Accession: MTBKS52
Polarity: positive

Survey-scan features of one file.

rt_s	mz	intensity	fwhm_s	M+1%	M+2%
1026	640.537	4.7e1	6	-	-
1026	597.570	4.2e1	9	-	-
1026	625.596	4.1e1	3	-	-
1026	469.896	3.5e1	6	-	-
1026	619.393	2.4e1	6	-	-
1026	484.452	2.1e1	5	-	-
1027	631.544	5.6e1	4	-	-
1027	591.507	5.1e1	10	-	-
1027	304.963	3.5e1	20	-	-
1027	510.470	3.3e1	3	-	-
1027	103.961	2.4e1	12	-	-
1027	197.975	1.9e1	5	-	-
1027	530.796	1.6e1	3	-	-
1027	522.464	4.3e1	8	-	-
1027	587.477	3.7e1	8	-	-
1027	615.515	3.7e1	3	-	-
1027	933.430	3.6e1	3	-	-
1027	539.491	3.5e1	8	-	-
1027	555.522	3.1e1	6	-	-
1028	672.582	5.6e1	12	-	-
1028	645.549	5.0e1	6	-	-
1028	563.483	3.9e1	4	-	-
1028	586.484	3.7e1	6	-	-
1028	597.555	3.7e1	3	-	-
1028	598.568	3.4e1	6	-	-
1028	393.284	2.1e1	9	-	-
1028	112.092	1.9e1	5	-	-
1028	666.609	5.8e1	4	-	-
1028	601.502	5.0e1	5	-	-
1028	661.585	4.6e1	4	-	-
1028	471.295	2.0e1	6	-	-
1029	129.990	4.5e1	6	-	-
1029	712.611	4.1e1	5	-	-
1029	355.266	3.8e1	9	-	-
1029	546.462	3.5e1	6	-	-
1029	532.461	2.0e1	5	-	-
1029	748.608	1.7e1	4	-	-
1029	565.504	4.6e1	5	-	-
1029	553.503	4.2e1	7	-	-
1029	537.463	3.8e1	5	-	-
